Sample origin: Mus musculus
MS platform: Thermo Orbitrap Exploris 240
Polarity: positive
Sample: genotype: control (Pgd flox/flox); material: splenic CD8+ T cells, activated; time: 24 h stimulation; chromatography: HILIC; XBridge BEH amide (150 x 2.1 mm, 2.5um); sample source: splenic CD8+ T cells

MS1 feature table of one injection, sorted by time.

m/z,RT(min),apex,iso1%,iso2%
864.649,3.98,7.0e5,59,25
830.570,3.98,6.8e5,57,-
766.575,3.98,6.3e5,45,-
189.058,3.98,5.9e5,-,-
804.555,3.98,5.2e5,46,-
884.618,3.98,5.1e5,55,-
742.540,3.98,5.1e5,45,-
822.602,3.98,4.7e5,60,-
272.113,3.98,4.6e5,-,-
140.107,3.98,4.2e5,-,-
820.586,3.98,4.0e5,51,-
776.560,3.98,3.9e5,46,-
882.602,3.98,3.8e5,-,-
155.154,3.98,3.4e5,-,-
820.622,3.98,3.3e5,62,-
716.524,3.98,3.3e5,53,-
327.337,3.98,3.1e5,-,-
822.638,3.98,2.6e5,47,-
738.508,3.98,2.5e5,51,-
300.290,3.98,2.4e5,-,-
778.576,3.98,2.4e5,56,-
227.658,3.98,2.3e5,-,-
819.611,3.98,2.1e5,-,-
824.653,3.98,2.1e5,-,-
790.574,3.98,2.0e5,-,-
915.667,3.98,1.8e5,56,-
172.133,3.98,1.7e5,-,-
818.570,3.98,1.6e5,53,-
762.508,3.98,1.6e5,60,-
165.021,3.98,1.4e5,-,-
460.312,3.98,1.1e5,-,-
788.524,3.98,1.1e5,-,-
170.117,3.98,1.0e5,-,-
191.073,3.98,9.2e4,-,-
816.554,3.98,8.7e4,-,-
848.617,3.98,8.3e4,-,-
702.545,3.98,7.5e4,-,-
284.331,3.98,6.9e4,-,-
184.097,3.99,7.2e5,-,-
778.540,3.99,3.6e5,51,-
